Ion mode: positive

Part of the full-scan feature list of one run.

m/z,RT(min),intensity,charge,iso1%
634.610,16.34,8.6e1,1,48
636.621,16.35,7.4e1,-,-
620.594,16.35,9.2e1,-,-
618.586,16.35,8.9e1,1,52
608.600,16.36,9.1e1,-,-
524.508,16.36,7.2e1,-,-
632.593,16.37,8.0e1,-,-
144.980,16.42,8.7e1,-,-
590.547,16.42,7.8e1,-,-
576.537,16.43,7.6e1,-,-
594.585,16.45,9.6e1,-,-
618.578,16.50,8.7e1,-,-
564.536,16.51,9.0e1,-,-
552.532,16.51,8.1e1,1,58
550.524,16.56,7.7e1,-,-
596.592,16.56,7.6e1,-,-
101.068,16.57,1.4e2,-,-
226.948,16.58,1.3e2,-,-
594.578,16.58,1.0e2,1,44
632.592,16.58,7.9e1,1,50
590.556,16.59,7.8e1,-,-
568.562,16.60,8.0e1,-,-
590.548,16.64,8.3e1,-,-
144.978,16.64,7.2e1,-,-
413.254,16.68,1.2e3,-,-
414.262,16.68,3.5e2,1,22
803.527,16.68,1.9e2,1,60
393.287,16.71,4.1e2,-,-
632.595,16.71,8.0e1,1,45
576.530,16.71,7.7e1,-,-
394.297,16.72,9.5e1,-,-
596.596,16.73,8.0e1,-,-
552.537,16.76,8.3e1,-,-
636.624,16.79,8.0e1,-,-
158.961,16.79,7.5e1,-,-
610.598,16.81,7.3e1,1,36
604.566,16.83,8.5e1,1,48
568.570,16.83,7.7e1,-,-
538.516,16.83,7.2e1,-,-
576.537,16.85,7.7e1,-,-
610.612,16.86,7.2e1,-,-
393.292,16.90,2.3e2,1,31
539.150,16.90,1.1e2,1,47
536.153,16.91,6.7e2,1,51
541.110,16.92,3.9e2,1,54
550.169,16.92,1.7e2,1,53
551.164,16.92,9.4e1,-,-
590.546,16.94,8.4e1,-,-
158.960,16.95,8.2e1,-,-
580.569,16.97,9.5e1,-,-
430.903,16.98,8.5e1,-,-
636.629,16.99,7.5e1,-,-
338.312,17.02,2.4e3,-,-
339.330,17.02,1.4e3,-,-
340.347,17.02,3.0e2,-,-
321.309,17.02,1.9e2,-,-
675.658,17.02,1.7e2,-,-
228.194,17.02,7.5e1,-,-
250.171,17.03,2.8e2,-,-
406.324,17.03,7.7e1,1,27
959.551,17.04,1.0e3,1,63
312.320,17.04,1.1e2,-,-
959.546,17.05,1.1e3,1,57
1027.533,17.05,1.7e2,1,45
954.601,17.05,8.9e1,-,-
608.594,17.06,1.1e2,-,-
853.445,17.06,8.5e1,1,39
933.501,17.06,1.7e2,1,52
588.532,17.06,8.1e1,1,47
853.431,17.06,7.9e1,-,-
893.470,17.07,1.2e2,-,-
632.588,17.09,1.1e2,1,60
580.570,17.10,1.2e2,-,-
574.518,17.10,7.9e1,1,47
594.582,17.11,1.4e2,-,-
604.566,17.11,1.2e2,1,47
652.647,17.11,7.2e1,-,-
578.550,17.12,1.2e2,-,-
590.552,17.12,1.1e2,1,58
413.265,17.12,8.2e1,-,-
620.597,17.12,1.3e2,-,-
618.580,17.12,9.7e1,-,-
562.521,17.12,8.7e1,-,-
660.624,17.12,8.0e1,-,-
624.618,17.12,7.8e1,-,-
644.598,17.12,7.5e1,-,-
608.590,17.13,1.3e2,-,-
430.909,17.13,1.2e2,-,-
660.630,17.13,8.3e1,-,-
618.583,17.14,1.1e2,-,-
554.547,17.15,9.2e1,1,46
522.488,17.15,7.7e1,-,-
578.555,17.16,1.2e2,-,-
576.535,17.16,1.1e2,-,-
562.515,17.16,8.5e1,-,-
602.554,17.16,7.7e1,-,-
524.509,17.16,7.6e1,-,-
536.507,17.17,8.8e1,-,-
608.596,17.17,1.3e2,-,-
634.611,17.17,1.2e2,-,-
632.598,17.17,1.1e2,-,-
564.536,17.17,1.1e2,-,-
648.626,17.17,9.8e1,-,-
650.640,17.17,9.5e1,-,-
624.625,17.17,8.0e1,1,52
540.533,17.17,7.8e1,-,-
580.565,17.19,1.4e2,1,48
636.625,17.19,1.2e2,-,-
550.518,17.19,1.1e2,-,-
664.660,17.19,7.4e1,1,58
552.536,17.20,1.1e2,-,-
582.582,17.20,1.1e2,-,-
596.594,17.20,1.1e2,1,45
674.645,17.20,7.7e1,-,-
616.564,17.21,8.0e1,-,-
606.580,17.22,1.3e2,-,-
592.571,17.22,1.2e2,-,-
421.323,17.23,1.7e2,1,40
610.610,17.24,9.8e1,-,-
548.507,17.25,7.7e1,-,-
763.500,17.26,3.1e2,-,-
663.438,17.26,2.3e2,1,48
764.510,17.27,2.6e2,1,40
750.507,17.27,1.6e2,1,58
742.483,17.27,1.4e2,1,54
680.473,17.27,9.0e1,-,-
602.552,17.27,8.6e1,-,-
685.419,17.28,1.2e3,1,45
694.481,17.28,3.5e2,-,-
708.495,17.28,2.6e2,1,55
701.399,17.28,8.5e1,-,-
630.578,17.28,7.7e1,-,-
582.571,17.28,8.8e1,-,-
588.534,17.28,7.4e1,-,-
751.512,17.30,8.1e1,-,-
607.578,17.30,7.2e1,-,-
650.650,17.31,8.5e1,-,-
624.627,17.32,8.3e1,-,-
265.958,17.33,7.9e1,-,-
606.579,17.34,1.2e2,-,-
421.320,17.34,2.0e2,-,-
564.532,17.34,1.1e2,-,-
536.502,17.34,7.9e1,-,-
578.551,17.35,1.3e2,-,-
554.549,17.36,8.1e1,-,-
662.639,17.38,8.9e1,-,-
540.532,17.38,8.1e1,-,-
596.599,17.39,9.9e1,-,-
362.924,17.39,8.3e1,-,-
574.520,17.39,7.3e1,-,-
552.540,17.40,1.1e2,-,-
580.565,17.40,1.1e2,-,-
568.565,17.41,1.1e2,-,-
610.619,17.41,9.6e1,1,48
550.521,17.41,9.4e1,-,-
538.521,17.41,8.8e1,-,-
588.532,17.41,7.7e1,-,-
610.609,17.42,9.7e1,1,47
646.614,17.43,9.6e1,-,-
664.653,17.43,8.0e1,-,-
582.575,17.44,9.5e1,-,-
590.548,17.45,1.0e2,-,-
753.389,17.47,1.6e2,-,-
582.584,17.47,9.8e1,1,46
797.499,17.48,5.8e3,1,46
771.448,17.48,5.8e2,1,39
865.488,17.48,5.1e2,1,54
792.545,17.48,4.1e2,1,56
731.417,17.48,3.7e2,1,39
691.390,17.48,3.0e2,1,44
813.481,17.48,1.6e2,-,-
566.551,17.48,1.2e2,-,-
1001.456,17.48,9.6e1,-,-
933.476,17.48,8.1e1,-,-
674.640,17.48,8.0e1,-,-
833.442,17.48,7.3e1,-,-
552.533,17.49,9.9e1,-,-
604.566,17.49,9.3e1,-,-
592.562,17.50,1.2e2,1,53
618.580,17.50,1.1e2,-,-
652.654,17.50,7.5e1,-,-
622.612,17.51,1.2e2,1,48
620.595,17.51,1.2e2,-,-
624.624,17.51,9.3e1,-,-
540.543,17.51,8.2e1,-,-
662.645,17.51,7.6e1,-,-
602.552,17.51,7.3e1,-,-
658.611,17.51,7.2e1,-,-
562.524,17.53,9.3e1,-,-
536.506,17.53,7.7e1,-,-
644.595,17.54,7.9e1,-,-
638.648,17.54,7.6e1,-,-
568.566,17.55,8.2e1,-,-
265.959,17.55,8.7e1,-,-
676.654,17.55,7.6e1,-,-
610.616,17.56,7.6e1,-,-
590.554,17.57,1.1e2,-,-
604.560,17.57,9.1e1,-,-
610.600,17.57,8.3e1,-,-
540.532,17.57,8.1e1,-,-
568.558,17.58,8.6e1,-,-
618.584,17.59,9.0e1,-,-
634.863,17.63,1.5e2,-,-
226.947,17.64,3.0e2,-,-
430.905,17.64,2.4e2,-,-
770.831,17.64,1.4e2,-,-
906.801,17.64,1.0e2,-,-
566.878,17.65,1.5e2,1,14
838.820,17.65,1.2e2,1,21
1110.768,17.65,7.2e1,-,-
702.853,17.66,1.5e2,-,-
498.893,17.66,1.5e2,-,-
362.923,17.66,1.4e2,-,-
590.549,17.66,9.5e1,-,-
974.803,17.66,9.1e1,-,-
608.596,17.68,1.2e2,1,47
646.608,17.68,9.9e1,-,-
648.620,17.68,9.3e1,-,-
618.581,17.70,1.0e2,-,-
622.609,17.72,1.1e2,-,-
650.632,17.72,8.4e1,-,-
606.582,17.72,1.2e2,-,-
580.563,17.72,1.1e2,-,-
362.918,17.73,1.1e2,-,-
660.625,17.73,8.9e1,-,-
620.596,17.74,1.2e2,1,48
664.645,17.74,7.3e1,-,-
622.617,17.75,1.1e2,-,-
554.547,17.75,8.8e1,-,-
550.523,17.75,8.6e1,-,-
588.544,17.75,7.2e1,-,-
592.570,17.76,1.2e2,-,-
578.554,17.76,1.1e2,-,-
538.519,17.76,8.1e1,-,-
594.582,17.77,1.2e2,-,-
636.622,17.77,1.0e2,1,47
610.610,17.77,9.4e1,-,-
568.569,17.77,9.1e1,-,-
644.597,17.77,8.5e1,-,-
638.631,17.77,7.4e1,-,-
580.571,17.77,1.2e2,-,-
552.537,17.77,1.0e2,-,-
650.639,17.77,9.5e1,-,-
616.565,17.77,8.0e1,-,-
662.645,17.77,8.0e1,-,-
648.630,17.78,1.1e2,-,-
582.585,17.78,8.9e1,-,-
562.517,17.78,8.3e1,-,-
630.583,17.78,8.2e1,1,57
101.069,17.78,7.8e1,-,-
664.653,17.78,7.5e1,-,-
144.978,17.79,2.9e2,-,-
146.978,17.80,1.8e2,-,-
103.955,17.80,1.3e2,-,-
490.805,17.81,6.4e2,-,-
453.776,17.81,5.9e2,-,-
449.781,17.81,3.9e2,-,-
486.810,17.81,3.4e2,1,33
495.793,17.81,8.9e1,-,-
149.949,17.82,4.3e2,-,-
151.947,17.82,2.8e2,-,-
303.876,17.82,2.7e2,1,33
102.030,17.82,2.3e2,-,-
115.963,17.82,1.3e2,-,-
102.506,17.82,8.6e1,-,-
243.883,17.83,9.3e1,-,-
375.787,17.83,8.5e1,-,-
182.963,17.83,3.0e2,-,-
223.984,17.83,1.7e2,-,-
128.949,17.84,2.3e2,-,-
270.881,17.84,1.2e2,-,-
111.979,17.84,1.1e2,-,-
242.881,17.84,1.0e2,-,-
282.902,17.84,7.5e1,-,-
169.975,17.84,7.4e1,-,-
154.982,17.87,1.5e2,-,-
158.955,17.88,4.5e2,-,-
241.878,17.88,3.6e2,-,-
131.929,17.88,1.5e2,-,-
133.927,17.88,7.2e1,-,-
199.973,17.90,1.8e2,-,-
275.882,17.90,1.6e2,-,-
201.973,17.90,8.8e1,-,-
258.882,17.92,1.8e2,-,-
142.963,17.92,7.3e1,-,-
141.954,17.93,5.8e2,-,-
130.964,17.93,2.4e2,-,-
110.015,17.93,2.1e2,-,-
182.979,17.93,2.0e2,1,14
154.986,17.93,1.7e2,-,-
147.965,17.94,7.7e1,-,-
234.943,17.98,1.6e2,1,14
193.918,17.98,1.3e2,-,-
111.974,17.98,1.1e2,-,-
334.864,17.98,7.9e1,-,-
385.821,17.99,8.0e1,-,-
113.958,18.01,5.7e2,-,-
142.963,18.05,7.5e1,-,-
246.860,18.16,9.7e1,-,-
258.883,18.33,7.5e1,-,-
